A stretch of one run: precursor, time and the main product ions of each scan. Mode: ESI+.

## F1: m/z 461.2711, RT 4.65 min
119.0827:3 121.0977:2 139.0686:2 172.1098:2 281.2227:3 368.1828:2 371.2587:2 389.2484:100 390.2517:18 391.2499:3 459.3097:2 461.2708:52

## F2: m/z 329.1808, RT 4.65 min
77.0296:6 98.9904:4 105.0292:53 107.0786:6 129.0653:5 136.0371:3 143.0821:12 149.0566:100 149.1006:5 154.0858:4 181.0046:4 197.0938:4 215.1053:5 227.0708:4 227.1027:4 247.0820:3 296.2151:4 329.1848:4

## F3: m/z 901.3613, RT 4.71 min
215.1383:11 263.1335:10 303.1297:10 337.1172:11 365.1271:14 391.1714:10 418.1223:11 439.1788:11 456.1727:11 465.1785:10 550.7932:10 572.2676:11 590.2641:9 596.1307:11 728.1588:10 804.7938:10 898.3756:11 901.3605:100

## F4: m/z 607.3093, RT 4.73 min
164.0725:10 172.1202:7 180.0988:100 182.0781:18 206.1173:8 226.1205:7 235.1069:8 243.1436:7 258.1435:8 291.1545:11 293.1686:8 295.1458:10 295.1850:13 303.1656:40 337.1017:7 349.1949:7 365.1313:19 480.1465:7

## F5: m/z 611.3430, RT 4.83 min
125.0714:7 126.0801:5 137.0586:5 147.0419:5 156.0701:5 180.0986:100 190.1115:4 287.1374:5 295.1502:6 303.1678:16 304.1716:8 337.1014:10 338.1012:5 357.6521:4 365.1317:5 466.0677:4 531.2850:4 609.3376:5

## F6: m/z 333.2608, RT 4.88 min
77.0314:2 95.0798:9 105.0286:73 105.0657:3 107.0810:3 109.0976:4 121.0950:3 131.0786:2 149.0558:100 149.0959:2 150.0591:11

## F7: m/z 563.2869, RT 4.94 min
120.0749:16 147.1116:14 181.1296:32 213.1199:14 225.1588:100 226.1582:11 249.1505:12 251.1168:12 253.1479:15 255.2107:12 263.1383:21 273.1685:21 293.2118:12 337.1053:15 337.2478:20 413.3067:67 428.2967:25 431.3069:12

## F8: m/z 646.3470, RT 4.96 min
116.0642:7 147.0406:7 149.0564:100 150.0568:11 169.0928:6 243.1276:11 244.1341:6 263.1382:9 277.1309:6 299.1198:6 315.1175:13 325.1094:6 335.1894:7 337.1037:68 356.2178:16 384.2044:7 531.3138:7 612.3575:6

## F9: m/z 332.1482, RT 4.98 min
105.0293:83 106.0315:11 120.0768:2 133.0954:4 149.0563:100 150.0587:14 157.1010:2 159.1169:2 187.0783:3 228.0591:2 230.1274:2 277.3474:2 295.2033:3

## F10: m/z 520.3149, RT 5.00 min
337.1026:2 389.2523:2 447.2899:100 447.5248:2 448.2937:34 449.2965:3 455.3059:2 520.3142:30

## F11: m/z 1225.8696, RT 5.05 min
355.2598:15 356.2686:4 373.2704:47 374.2703:9 375.2817:3 391.2827:33 392.2851:4 409.2932:20 410.2939:5 431.2867:2 799.5775:3 817.4606:2 817.5793:100 818.5800:50 819.5869:15 820.5936:3

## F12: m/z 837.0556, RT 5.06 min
355.2597:9 356.2673:3 373.2715:15 374.2733:5 391.2834:7 426.3188:24 427.3213:6 429.2580:3 431.2753:100 432.2780:18 449.2833:5 632.4095:8 632.9108:8 633.4180:3 837.0571:2

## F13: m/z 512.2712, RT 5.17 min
138.0609:8 166.1548:7 189.0985:7 201.0695:7 209.1288:9 221.1239:9 247.0640:7 249.1367:7 256.1256:12 257.1592:8 285.1602:8 369.2178:8 413.1683:7 415.2153:23 416.2170:20 447.2389:9 469.3351:7 512.2725:100

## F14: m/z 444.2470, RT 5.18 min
80.0420:8 97.0948:7 100.0168:8 120.0778:12 122.0553:27 122.0905:8 138.0881:100 139.0903:8 140.1022:18 145.1029:8 179.1508:10 207.1452:11 221.1521:7 235.1396:9 251.1720:70 252.1754:15 279.1701:10 444.2434:9

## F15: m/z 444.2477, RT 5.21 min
95.0814:6 121.0967:8 122.0569:20 132.0082:9 138.0880:100 139.0913:6 140.1034:6 149.0908:7 207.1496:18 223.1796:8 251.1715:20 279.1617:5 318.1311:7 333.1780:6 354.2549:8 355.2701:5 429.2366:8 444.2445:10

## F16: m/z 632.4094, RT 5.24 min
319.1523:9 319.2207:14 322.2276:21 337.0983:25 355.2607:44 356.2634:17 371.2567:23 373.2779:24 374.2726:15 375.2997:11 391.2788:18 392.2856:12 429.1683:11 539.2949:9 540.6062:11 605.3989:9 630.3480:11 632.4106:100

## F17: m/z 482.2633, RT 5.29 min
86.0931:9 120.0768:8 126.1229:10 132.0780:14 158.0916:38 160.0737:13 169.1301:21 175.1440:8 176.1040:100 177.1057:16 188.1389:48 203.1162:7 245.1602:29 279.1676:13 289.1893:81 290.1919:10 317.1841:11 335.1869:8

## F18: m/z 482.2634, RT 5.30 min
130.0677:9 132.0741:12 134.0910:12 145.1011:10 158.0929:44 159.1086:10 160.1076:14 166.0826:13 169.1308:16 176.1043:100 177.1066:13 188.1391:25 189.1424:10 245.1605:18 289.1894:67 290.1939:20 335.2291:8 381.2239:10

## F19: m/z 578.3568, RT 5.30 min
145.1007:4 195.1202:4 201.1239:4 202.9949:4 237.1484:6 337.1021:13 365.1282:6 375.1172:4 379.1498:6 389.2593:4 482.1992:5 482.3278:4 505.3314:96 506.3389:25 507.3350:8 558.3143:8 561.2453:4 578.3603:100

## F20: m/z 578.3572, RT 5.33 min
114.0924:4 121.0626:4 131.0809:5 239.1221:5 263.1442:6 269.1202:4 320.0979:4 337.1028:12 365.1325:21 413.2647:4 486.1920:4 495.3134:4 505.3357:100 506.3362:32 507.3329:4 508.3438:6 541.3550:5 578.3575:81

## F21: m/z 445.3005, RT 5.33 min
123.0386:9 133.0989:11 145.0244:9 153.0983:8 187.1497:9 216.0996:9 217.1030:10 287.1982:18 298.1527:8 301.1686:10 307.2215:11 315.0908:11 328.1968:8 336.0411:9 411.2089:9 443.2415:19 443.2789:10 445.3008:100

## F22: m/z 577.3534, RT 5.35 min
121.0942:4 159.0847:4 179.1110:5 187.0827:4 261.1224:7 265.1765:6 266.1454:4 289.1466:4 337.1024:22 365.1293:10 366.1357:4 377.2596:4 395.2468:5 487.1977:4 505.3344:53 506.2709:4 506.3303:16 577.3519:100

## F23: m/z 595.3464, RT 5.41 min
162.0528:18 180.0996:100 180.1305:12 208.0574:13 279.1566:15 299.2302:10 301.1583:10 303.1680:29 305.1799:18 309.1286:12 337.0996:28 391.1995:10 405.3502:10 406.2358:21 445.2188:19 537.7570:10 545.2808:10 562.4022:11

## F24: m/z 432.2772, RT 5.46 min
121.1022:14 140.0303:11 149.0548:13 159.1162:12 161.0890:12 180.0046:13 183.0832:11 207.1691:11 213.1568:13 225.0470:15 232.0882:16 335.1794:13 343.2619:12 353.1931:11 413.3033:12 429.2531:22 430.2697:34 432.2776:100

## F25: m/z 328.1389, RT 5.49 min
149.0573:16 203.1058:19 208.0929:20 215.1054:12 229.1088:15 238.1093:63 245.1152:15 246.1303:12 257.1132:35 259.1155:13 266.1272:13 268.1200:59 269.1224:12 275.1271:14 277.1239:19 280.1236:24 293.2086:14 298.1287:100

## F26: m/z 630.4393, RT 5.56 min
115.0713:8 131.0670:100 140.0489:11 140.1111:8 175.1330:16 203.1396:9 247.2150:11 305.1812:8 337.1053:15 339.1518:10 349.1201:8 363.2343:9 371.2667:8 390.1082:8 393.2151:8 422.2787:9 528.2587:8 593.3495:9

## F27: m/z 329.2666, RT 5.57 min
105.0291:78 107.0793:5 149.0565:100 175.1439:4 201.0782:4 202.0904:4 208.0968:10 209.1006:9 215.1051:7 227.1758:4 229.0978:6 233.1021:4 238.1068:18 250.9370:4 254.1193:5 268.1166:4 275.0852:5 275.1406:5

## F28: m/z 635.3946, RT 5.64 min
295.1447:7 319.1882:12 321.1657:6 321.2015:6 337.1032:18 349.1579:7 365.1353:7 367.1453:11 372.7502:6 449.2568:10 454.1972:16 508.2168:7 510.2278:7 563.3715:30 564.3767:20 617.3162:6 633.2982:30 635.3992:100

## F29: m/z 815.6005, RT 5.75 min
309.2573:8 327.2698:18 337.2496:21 339.2654:10 355.2618:53 356.2646:22 357.2761:100 358.2785:26 369.2770:84 370.2787:21 371.2827:8 373.2714:61 374.2704:20 375.2842:12 387.2856:66 388.2882:17 391.2845:29 392.2862:14

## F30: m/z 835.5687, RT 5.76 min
369.2757:4 391.2815:4 413.2137:3 413.2652:100 414.2697:31 415.2781:20 416.2823:3 443.2832:12 444.2904:3 445.2238:4 445.2887:30 446.2964:5 463.3002:4 637.4346:3 821.5187:2 835.5651:2

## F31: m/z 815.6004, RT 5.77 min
135.1177:8 293.2489:10 315.2307:8 327.2679:16 337.2519:18 355.2624:34 356.2653:15 357.2773:100 358.2784:31 369.2766:75 370.2796:15 373.2719:52 374.2724:20 387.2837:36 388.2883:16 389.2968:9 391.2800:43 392.2824:12

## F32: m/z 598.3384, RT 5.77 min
121.0958:2 124.0736:4 126.0875:4 146.0570:4 162.0507:28 163.0554:7 180.0977:100 181.1009:19 190.0474:20 208.0569:27 303.1679:10 304.1695:9 305.1866:3 345.1830:4 355.2559:6 424.3512:3 470.2637:3 510.5998:2

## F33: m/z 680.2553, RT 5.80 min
337.1020:51 338.1058:7 365.1344:100 366.1390:22 367.1384:2 369.2569:5

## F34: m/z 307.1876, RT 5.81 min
93.0626:4 121.0190:5 121.0933:4 123.0752:6 123.0908:5 134.0167:7 135.0787:6 144.0750:4 147.0780:5 151.0724:100 152.0775:19 163.1022:5 191.1035:18 207.0145:6 209.1283:5 210.1014:4 247.2086:5 305.2139:5

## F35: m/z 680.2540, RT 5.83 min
337.1028:46 338.1056:9 365.1342:100 366.1376:20 367.1401:4 369.2608:3

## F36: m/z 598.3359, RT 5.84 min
159.1143:3 161.1322:2 162.0518:100 163.0548:10 180.0989:11 190.0465:42 191.0489:5 208.0576:87 209.0609:9 213.1625:2 281.1335:2 283.1526:2 337.1018:7 337.2433:4 355.2599:17 356.2651:3 365.1336:3 373.2703:4

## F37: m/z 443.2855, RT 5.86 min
107.0835:11 109.0961:17 111.0418:7 111.0726:9 121.0998:10 145.0969:11 156.1254:7 180.9911:8 187.1409:10 191.1059:7 213.1599:7 228.0982:7 234.0658:8 259.1320:7 369.2827:13 371.2238:10 429.2405:8 443.2866:100

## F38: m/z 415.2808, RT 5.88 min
93.0659:10 121.0984:10 123.1115:11 135.1119:17 145.1023:11 147.1123:20 159.1113:24 161.1318:9 179.0109:12 211.1452:11 219.1718:9 221.1514:11 225.1530:13 261.1795:10 357.2723:15 372.2121:9 413.2583:13 415.2809:100

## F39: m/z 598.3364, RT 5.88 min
162.0513:100 162.0786:5 163.0574:9 180.0991:5 190.0460:48 191.0491:11 208.0580:75 209.0569:7 250.0211:5 307.2367:4 332.8886:5 337.1673:5 337.2578:6 355.2659:5 356.2599:6 365.1317:6 373.2704:5 596.3975:9

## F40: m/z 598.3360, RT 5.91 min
162.0515:100 180.0930:22 190.0480:10 191.0494:15 208.0567:35 209.0557:14 226.0917:7 283.1615:9 286.1103:12 337.1013:12 351.2402:7 387.2122:8 413.2504:17 415.2632:10 429.3753:7 499.7130:8 570.2204:7 577.2168:7

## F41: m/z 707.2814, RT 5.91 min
87.0333:3 149.0567:6 182.9354:3 203.0905:3 251.2026:4 279.2287:13 309.2517:4 335.2065:3 337.1010:3 355.2598:5 356.2739:3 357.2783:7 365.1343:100 366.1346:24 373.2661:4 374.2844:3 393.2104:3 393.2606:3

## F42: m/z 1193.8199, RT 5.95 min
409.1730:4 413.2643:100 414.2687:27 415.2685:4 419.1875:2 431.2741:10 800.4465:2 803.4398:8 803.5411:98 804.4597:5 804.5438:49 805.4447:2 805.5491:12 806.5405:2

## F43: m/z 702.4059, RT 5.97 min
86.0923:2 116.0680:4 163.0727:6 199.1780:2 215.1324:3 229.1506:9 287.1749:10 315.1696:2 316.1705:3 333.1786:100 334.1802:29 335.1843:2 361.1750:4 402.2364:3 446.2617:10 474.2588:14 475.2610:5 587.3359:4

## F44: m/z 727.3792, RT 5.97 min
335.2157:9 336.2147:2 337.1028:100 337.2311:13 338.1055:26 338.2463:3 339.1083:4 353.2132:3 364.2184:6 383.2538:3 409.1713:4 410.1810:4 413.2616:3 523.2925:3 680.3604:5 681.3621:3 724.3902:10 725.3868:5

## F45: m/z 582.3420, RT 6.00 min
146.0559:100 155.0782:12 162.0516:12 174.0527:42 175.0509:8 192.0618:64 193.0656:8 201.1575:8 207.1385:6 209.0644:6 303.1610:7 337.1047:65 337.2409:12 338.1041:36 355.2542:16 356.2582:7 365.1327:9 373.2679:6

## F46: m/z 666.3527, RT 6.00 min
127.0817:14 155.0743:21 167.1582:9 229.0377:11 242.1136:25 254.1095:12 286.1958:10 313.1468:12 327.1472:11 337.0988:100 338.0989:11 338.2121:11 365.1325:26 377.2529:10 390.1461:12 439.7593:11 483.2695:9 571.2443:9

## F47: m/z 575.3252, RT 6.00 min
158.0918:11 163.1097:3 172.1110:7 206.0974:12 229.1532:8 243.1813:4 271.1784:100 272.1809:15 299.1740:45 300.1748:12 319.1821:19 320.1795:3 337.1080:8 338.1026:4 347.1725:5 365.1300:10 367.1393:3 412.2588:13

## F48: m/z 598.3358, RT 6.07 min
159.1138:2 161.1266:2 162.0508:100 163.0530:7 190.0468:48 191.0481:6 208.0565:98 209.0594:11 227.1416:4 245.1496:4 337.2514:3 355.2603:59 356.2635:14 357.2701:2 373.2701:3 411.2516:3

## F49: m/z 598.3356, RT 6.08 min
146.0575:6 159.1136:2 162.0519:100 163.0545:8 190.0466:62 191.0495:7 192.0622:2 208.0575:72 209.0604:8 227.1752:3 245.1491:4 247.1672:3 273.1796:2 319.2415:3 337.2522:2 355.2615:71 356.2643:17

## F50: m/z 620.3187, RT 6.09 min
146.0564:4 162.0549:4 208.0592:7 209.0626:4 230.0386:100 231.0410:7 248.0516:4 283.0200:4 305.2020:5 307.1493:3 307.1923:6 309.1654:3 365.1309:18 366.1380:3 386.1269:4 413.2650:28 414.2681:7 620.3206:77

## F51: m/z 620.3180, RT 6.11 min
162.0542:8 190.0458:7 208.0553:6 209.0587:5 230.0404:96 231.0421:17 277.1324:3 291.1888:3 307.2198:5 337.1017:9 357.2679:3 365.1369:9 413.2636:43 414.2698:10 431.2822:4 432.2863:4 461.7146:3 620.3162:100

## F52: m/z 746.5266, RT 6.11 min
117.0866:11 131.0668:100 132.0687:17 135.0779:21 161.1125:13 175.1323:14 189.1085:9 217.0571:9 247.1455:17 291.2088:9 305.1935:15 367.2682:9 369.1520:10 429.2721:12 437.1902:25 558.1984:9 636.2755:11 716.4257:14

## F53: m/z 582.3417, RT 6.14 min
146.0567:100 147.0620:22 162.0505:10 174.0525:42 192.0636:33 193.0661:8 208.0574:12 251.2288:5 265.1768:5 269.1472:4 337.1071:12 337.2431:5 338.2510:4 355.2616:15 356.2617:5 357.2592:4 365.1347:4 579.3236:4

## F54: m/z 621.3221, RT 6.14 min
162.0529:3 209.0638:3 211.9839:3 215.0029:4 230.0401:100 231.0432:13 275.2023:5 305.2171:4 307.1454:4 311.1542:4 337.1027:7 356.2607:3 413.2639:40 414.2655:13 431.2789:6 517.1823:3 619.4321:4 621.3227:39

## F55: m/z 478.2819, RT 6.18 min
91.0501:6 104.1029:4 123.1648:5 124.1078:11 134.0954:4 149.0910:14 158.0951:5 163.1121:4 189.1266:5 207.1027:6 241.1645:5 271.1760:13 306.2776:100 307.2805:29 355.2590:5 360.1483:5 431.2415:4 461.2574:5

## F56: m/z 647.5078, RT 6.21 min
149.0558:11 261.2198:3 279.2281:14 280.2319:2 297.2416:5 337.1013:100 338.1047:3

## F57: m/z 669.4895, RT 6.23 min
146.0993:6 149.1367:6 163.0741:7 185.1346:5 217.0390:6 285.2378:7 299.2393:5 337.1051:20 338.1106:12 339.1052:7 339.6768:5 343.1312:5 353.0719:9 380.6887:5 509.1766:6 631.1655:5 667.4141:6 669.4897:100

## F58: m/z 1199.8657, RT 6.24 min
415.2793:73 416.2831:19 417.2859:3 433.2903:22 434.2921:5 807.5716:100 808.5752:52 809.5771:15 810.5797:3

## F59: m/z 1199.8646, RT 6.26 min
415.2794:65 416.2825:16 417.2857:2 433.2906:18 434.2936:5 807.5715:100 808.5754:49 809.5768:15 810.5800:2

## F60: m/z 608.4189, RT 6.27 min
195.1347:3 215.1740:3 337.1031:8 339.2637:5 357.2764:100 358.2805:23 394.2600:4 403.2650:7 403.7690:3 412.2686:9 412.7730:4 421.2694:4 431.2436:6 449.2531:13 467.2631:11 599.4048:4 599.9083:3 608.4173:17

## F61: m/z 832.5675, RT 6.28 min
155.0086:4 216.0593:2 229.0443:2 268.2572:4 299.2555:65 300.2583:13 301.2565:2 357.2748:5 358.2868:2 379.2228:8 415.2786:3 422.2634:20 423.2635:9 436.2677:2 437.2561:5 440.2743:100 441.2754:24 442.2810:4

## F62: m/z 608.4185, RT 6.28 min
243.2090:3 337.1027:12 338.1064:3 339.2643:5 357.2766:100 358.2798:24 365.1329:4 403.2717:6 411.2596:5 411.7769:4 412.2677:7 421.2726:4 431.2459:5 449.2513:8 467.2623:5 599.4142:3 600.4211:4 608.4159:17

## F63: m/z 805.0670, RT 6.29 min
357.2764:20 358.2806:4 375.2878:6 409.3128:3 410.3232:12 411.3272:2 413.2640:37 414.2675:7 415.2794:100 416.2821:18 433.2899:33 434.2964:6 608.4193:13 608.9189:10 609.4174:8

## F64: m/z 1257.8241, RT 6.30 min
471.2261:17 472.2300:7 473.2381:100 474.2385:18 475.2352:22 475.2883:3 476.2414:6 807.5734:4 808.5757:5 809.5834:3 861.5102:3 862.5077:4 863.5073:15 864.5144:9 865.5244:29 866.5317:10 867.5328:8 868.5189:5

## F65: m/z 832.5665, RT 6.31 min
155.0028:5 216.0603:6 229.0438:8 268.2612:5 299.2556:87 300.2575:17 379.2227:11 413.2682:8 422.2648:33 423.2725:7 440.2753:100 441.2782:35 442.2627:5 443.2888:8 444.2863:4 445.2003:4 599.3762:5 617.3871:4

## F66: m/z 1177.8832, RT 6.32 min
339.2662:6 357.2767:100 358.2792:29 373.2750:16 375.2884:40 376.2871:16 393.2957:7 765.5654:7 766.5640:5 767.5670:9 768.5944:8 783.5709:41 784.4765:7 784.5671:13 784.6393:5 785.5889:74 786.6021:33 787.6073:7

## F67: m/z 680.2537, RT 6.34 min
337.1020:46 338.1052:9 339.1081:2 365.1331:100 366.1390:22

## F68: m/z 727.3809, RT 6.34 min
149.0574:4 152.1104:2 335.2180:12 336.2205:3 337.1034:100 337.2282:6 338.1041:15 339.2460:7 355.2557:2 356.2993:2 357.2691:3 411.2512:4 413.2673:6 431.2557:3 449.2715:3 725.3900:2 725.4377:2 727.3761:2

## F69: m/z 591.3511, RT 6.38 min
119.0933:7 129.1034:7 152.0603:8 179.1051:7 188.1383:41 222.1248:42 223.1293:13 229.1523:10 230.1303:7 230.1577:8 313.2661:11 335.2071:100 336.2172:35 337.1047:40 363.2017:21 365.1384:19 487.2842:10 512.4289:7

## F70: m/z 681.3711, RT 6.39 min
337.1016:53 338.1065:13 365.1334:100 366.1374:24 367.1357:3

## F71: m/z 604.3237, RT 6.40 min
146.0581:8 192.0622:4 209.1303:4 214.0438:100 215.0450:12 232.0607:4 293.1683:5 299.1882:4 337.1022:18 338.1055:4 355.2637:4 365.1322:4 405.1124:4 413.2643:34 414.2744:6 431.2728:15 563.2369:4 604.3243:65

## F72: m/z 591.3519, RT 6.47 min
116.0660:6 130.0603:7 188.1383:31 222.1249:58 229.1502:5 246.1086:5 267.1349:5 277.1727:7 279.1529:6 313.2776:6 335.2083:100 336.2188:20 337.1922:5 337.2165:7 363.2084:32 364.2049:8 365.1318:5 476.2948:5

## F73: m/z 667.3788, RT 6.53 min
109.0219:7 142.9335:4 145.0940:4 205.1979:6 249.1844:6 283.1244:4 335.2356:6 337.1028:100 338.1035:14 351.2797:5 353.0811:6 353.2639:50 354.2697:11 355.2756:6 371.2295:8 517.7912:5 664.4214:5 665.4711:8

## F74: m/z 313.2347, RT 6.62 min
99.0383:5 105.0285:62 107.0455:5 109.0591:4 110.1024:4 130.0770:6 136.9314:4 149.0568:100 150.0568:8 163.1049:4 171.0776:14 187.1085:29 188.1100:6 191.1768:5 196.1165:4 198.1036:5 213.1224:7 214.1059:5

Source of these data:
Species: Mus musculus
MS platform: maXis
Material: feces
Strain: C57BL/6NHsd
Project: Letrozole Treated Mice Fecal Metabolome
